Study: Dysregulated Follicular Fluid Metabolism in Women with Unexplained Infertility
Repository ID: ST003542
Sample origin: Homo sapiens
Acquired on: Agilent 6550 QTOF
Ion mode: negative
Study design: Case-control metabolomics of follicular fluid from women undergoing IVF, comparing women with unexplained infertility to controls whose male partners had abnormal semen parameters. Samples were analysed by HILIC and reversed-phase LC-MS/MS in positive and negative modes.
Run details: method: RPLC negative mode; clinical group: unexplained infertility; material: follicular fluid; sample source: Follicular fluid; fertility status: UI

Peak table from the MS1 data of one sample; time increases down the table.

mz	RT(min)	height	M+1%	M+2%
365.1869	6.24	1.6e3	-	-
491.2518	6.24	1.3e3	36	-
559.0171	6.24	7.6e2	-	-
428.1159	6.24	6.3e2	-	-
222.8457	6.24	5.2e2	-	-
220.8519	6.24	5.2e2	-	-
208.9298	6.24	4.9e2	-	-
143.8633	6.24	4.3e2	-	-
190.8902	6.26	1.5e3	-	-
499.0115	6.26	1.1e3	-	-
463.0107	6.26	1.1e3	-	-
146.9863	6.26	1.1e3	-	-
329.2312	6.26	9.0e2	-	-
295.0012	6.26	7.9e2	-	-
126.9028	6.26	6.5e2	-	-
599.0103	6.26	5.8e2	-	-
171.0198	6.26	4.6e2	-	-
322.9906	6.28	1.7e3	-	-
483.0010	6.28	1.3e3	-	-
589.0270	6.28	6.0e2	-	-
195.0046	6.28	5.0e2	-	-
459.0009	6.31	1.5e3	-	-
230.9865	6.31	1.4e3	-	-
535.0073	6.31	1.2e3	-	-
461.0782	6.31	1.0e3	-	-
182.9854	6.31	7.9e2	-	-
205.8376	6.31	6.0e2	-	-
121.0286	6.31	5.5e2	-	-
593.0088	6.31	5.2e2	-	-
439.1323	6.31	5.1e2	-	-
228.8640	6.34	1.6e3	-	-
503.0078	6.34	1.3e3	-	-
250.9924	6.34	8.6e2	-	-
262.7819	6.34	8.5e2	-	-
164.9261	6.34	5.0e2	-	-
366.1911	6.34	4.5e2	-	-
327.1588	6.34	4.2e2	-	-
270.9069	6.34	4.2e2	-	-
326.9922	6.36	1.6e3	-	-
519.0047	6.36	1.1e3	-	-
